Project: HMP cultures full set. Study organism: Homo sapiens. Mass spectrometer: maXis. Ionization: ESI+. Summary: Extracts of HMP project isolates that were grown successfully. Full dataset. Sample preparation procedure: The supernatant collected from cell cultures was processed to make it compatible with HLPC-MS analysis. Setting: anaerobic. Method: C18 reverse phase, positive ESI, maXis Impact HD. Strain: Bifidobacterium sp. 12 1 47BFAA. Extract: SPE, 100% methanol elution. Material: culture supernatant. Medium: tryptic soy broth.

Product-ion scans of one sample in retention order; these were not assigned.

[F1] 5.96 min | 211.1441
High at m/z 211.1455.
Mid at m/z 86.0958, 183.1461.
Low at m/z 79.0568, 97.0629, 98.0585, 127.0828, 138.1391, 153.1676, 183.1732, 184.1231, 184.1429, 193.0723, 194.1439.

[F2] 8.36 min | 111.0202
High at m/z 88.0038, 97.0089.
Mid at m/z 79.0006, 83.9951, 88.9998, 93.0093, 98.0048, 106.0124.
Low at m/z 88.0588, 99.9820.

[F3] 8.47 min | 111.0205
High at m/z 88.0043, 97.0090.
Mid at m/z 79.0020, 79.9965, 83.9958, 84.9936, 91.0182, 92.9863, 93.0040, 98.9986.
Low at m/z 83.9059, 89.0022, 102.9473.

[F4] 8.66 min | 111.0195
High at m/z 88.0032, 97.0089.
Mid at m/z 79.0003, 83.9993, 92.9792, 98.0066, 100.0126, 101.0111, 106.0002, 106.0142, 109.0129.
Low at m/z 92.0484.

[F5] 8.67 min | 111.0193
High at m/z 88.0036.
Mid at m/z 79.0028, 83.9970, 84.9937, 88.9991, 97.0086, 97.9975, 106.0135.
Low at m/z 90.0028, 93.0016, 95.0614, 109.0190.

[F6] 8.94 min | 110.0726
High at m/z 88.0053, 97.0102, 110.0720.
Mid at m/z 78.9999, 83.9989, 93.0038, 96.8784, 100.0120, 101.9540.

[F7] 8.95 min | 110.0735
High at m/z 88.0038, 110.0717.
Mid at m/z 78.9985, 82.0670, 84.0021, 89.0063, 97.0109, 98.0040.
Low at m/z 83.0595.

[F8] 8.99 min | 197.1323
High at m/z 197.1296.
Mid at m/z 84.0385, 98.0640, 121.1053, 124.0799, 154.0716, 154.1053, 168.8130, 169.1332.
Low at m/z 104.0498, 105.0847, 169.0332, 170.0733.

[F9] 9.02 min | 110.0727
High at m/z 88.0045, 97.0117, 110.0735.
Low at m/z 98.0047.

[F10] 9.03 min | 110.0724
High at m/z 110.0711.
Mid at m/z 83.9977, 88.0056, 96.0104, 97.9990, 100.0134.
Low at m/z 98.9951.

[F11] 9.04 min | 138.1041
High at m/z 138.1050.
Mid at m/z 94.0696, 108.0704, 110.0614.
Low at m/z 121.0744.

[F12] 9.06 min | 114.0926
High at m/z 114.0929.
Mid at m/z 80.9956, 92.9498, 99.0076.

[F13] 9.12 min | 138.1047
High at m/z 138.1051.
Mid at m/z 79.0205, 97.0647, 121.0756.
Low at m/z 96.0621, 111.0546, 119.9527.

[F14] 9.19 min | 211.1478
High at m/z 211.1461.
Mid at m/z 86.0977.
Low at m/z 98.0594, 114.0895, 115.0960, 123.0573, 128.1457, 137.1032, 138.1304, 154.0726, 167.1554, 169.0768, 178.0044, 183.1450.

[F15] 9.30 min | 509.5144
High at m/z 254.2533, 271.2789, 282.2842, 299.3087, 509.5132.
Mid at m/z 253.2666, 255.2537, 281.3005, 283.2844, 300.3116, 310.3145, 327.3514.
Low at m/z 271.2489, 491.4947.

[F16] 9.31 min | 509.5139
High at m/z 254.2537, 271.2811, 282.2834, 299.3109, 509.5107.
Mid at m/z 226.2218, 253.2693, 255.2599, 272.2852, 281.3049, 283.2905, 310.3163.
Low at m/z 300.3161, 311.3219.

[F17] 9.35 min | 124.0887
High at m/z 124.0890.
Low at m/z 82.0469, 83.0613, 106.0733.

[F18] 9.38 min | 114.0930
High at m/z 114.0937.
Mid at m/z 85.9946, 90.0016, 96.0812, 97.0665, 103.0154.
Low at m/z 90.9494.

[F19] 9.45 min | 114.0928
High at m/z 114.0930.
Mid at m/z 99.0048.
Low at m/z 82.9357, 86.0609.

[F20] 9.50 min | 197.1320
High at m/z 197.1306.
Mid at m/z 100.0789, 121.0695, 124.1109, 151.0524, 169.1430, 181.0836.
Low at m/z 98.0587, 133.1054, 154.0741.

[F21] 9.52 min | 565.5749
High at m/z 282.2848, 299.3091, 310.3155, 327.3422, 565.5759.
Mid at m/z 281.2992, 283.2901, 309.3294, 311.3199.
Low at m/z 300.3152, 328.3458.

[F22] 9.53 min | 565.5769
High at m/z 282.2841, 299.3101, 310.3172, 327.3427, 565.5756.
Mid at m/z 281.2990, 283.2882, 300.3163, 309.3311, 311.3187, 328.3452.

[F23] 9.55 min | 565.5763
High at m/z 282.2837, 299.3106, 309.3324, 310.3162, 327.3421, 565.5762.
Mid at m/z 281.3019, 283.2861, 300.3144, 311.3212, 328.3443.

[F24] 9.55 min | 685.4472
High at m/z 685.4479.
Low at m/z 86.1029, 181.0892, 440.2182, 458.5609, 497.2828, 552.3292, 554.2734, 608.4150, 660.3373, 663.0181, 664.4653, 665.4631, 683.6373.

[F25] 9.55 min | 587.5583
High at m/z 587.5580.
Low at m/z 121.0573, 137.0554, 155.0560, 167.0900, 169.0388, 214.0939, 295.1827, 390.4497, 437.2563, 447.3465, 453.2736, 510.2980, 576.9215.

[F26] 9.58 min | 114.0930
High at m/z 114.0910.
Mid at m/z 90.0027.
Low at m/z 80.9964.

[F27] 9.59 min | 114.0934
High at m/z 114.0919.
Mid at m/z 74.9388, 79.0546, 97.0292.

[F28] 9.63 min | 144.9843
High at m/z 121.9679, 131.9626.
Mid at m/z 123.9670, 144.9848.
Low at m/z 133.9626.

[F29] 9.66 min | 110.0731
High at m/z 88.0044, 97.0103, 110.0735.
Mid at m/z 84.9946.
Low at m/z 78.9931, 93.0459, 101.9484.

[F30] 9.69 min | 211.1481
High at m/z 211.1469.
Mid at m/z 86.1000, 98.0597, 150.0326, 167.0641, 183.1411.
Low at m/z 91.0581, 115.9669, 117.9662, 151.1107, 154.0670, 155.1612.

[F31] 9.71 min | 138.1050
High at m/z 138.1035.
Mid at m/z 94.0649, 96.0787, 97.0786, 98.0958.
Low at m/z 79.0172, 95.0629, 110.0672, 121.0826, 122.0390.

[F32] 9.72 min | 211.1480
High at m/z 211.1492.
Mid at m/z 86.0986, 112.0811, 127.0859.
Low at m/z 83.0819, 87.0984, 90.9029, 109.0694, 129.0556, 139.0855, 151.0489, 152.0935, 164.1441, 170.2035.

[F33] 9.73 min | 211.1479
High at m/z 211.1461.
Mid at m/z 86.0950, 87.0988, 127.0860.
Low at m/z 86.0758, 98.0628, 108.0821, 114.0932, 123.1192, 138.1297, 152.0455, 152.1042, 183.1319, 197.0888.

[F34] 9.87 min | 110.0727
High at m/z 110.0715.
Mid at m/z 96.9939, 97.0108.
Low at m/z 78.9972, 93.0484, 97.9991, 100.0137.

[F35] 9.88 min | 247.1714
High at m/z 124.0905.
Mid at m/z 120.0577, 120.0793, 122.0717, 125.0940, 135.1170, 148.0891, 149.0969, 163.0975, 180.9598, 190.1011, 202.1054, 204.1159, 229.1461.

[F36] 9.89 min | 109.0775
High at m/z 109.0781.
Mid at m/z 78.9983, 88.0135.

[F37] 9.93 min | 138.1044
High at m/z 138.1053.
Mid at m/z 121.0772.
Low at m/z 80.0495, 80.9504, 82.0537, 96.0652, 96.0798, 122.0825.

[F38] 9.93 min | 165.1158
High at m/z 124.0882, 165.1156.
Mid at m/z 83.0618, 120.0857, 148.0913.
Low at m/z 80.9478, 107.0605, 108.0864, 123.0959, 125.0823, 126.0703, 132.0700, 136.1026, 150.0703.

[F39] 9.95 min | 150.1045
High at m/z 150.1041.
Mid at m/z 83.0610, 109.0686, 110.0736, 123.0944, 133.0683, 134.0755.
Low at m/z 82.9472, 118.9693.

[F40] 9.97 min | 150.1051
High at m/z 150.1055.
Mid at m/z 109.0751, 133.0778, 134.0975.
Low at m/z 80.9480, 81.0657, 82.9443, 110.0817, 111.0872, 122.0843, 124.0752, 126.0017, 132.0855, 136.1019.

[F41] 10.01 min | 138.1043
High at m/z 138.1045.
Low at m/z 96.0578, 111.0941, 120.0583, 123.0784.

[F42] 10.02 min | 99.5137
High at m/z 78.9998, 88.0050, 97.0110, 98.0070.
Mid at m/z 78.0010, 87.0051, 89.0057.
Low at m/z 79.9975, 86.0316, 92.9503, 92.9920, 93.0869.

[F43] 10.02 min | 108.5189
High at m/z 77.9992, 87.0050, 96.0102.
Low at m/z 78.9521, 82.9963, 84.0016, 88.0149, 90.0513, 95.0121, 97.0127, 99.9459, 100.9419.

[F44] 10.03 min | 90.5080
High at m/z 78.9996, 87.0048, 88.0052.
Mid at m/z 77.9997, 83.9981.
Low at m/z 79.9969, 82.9980, 89.0033.
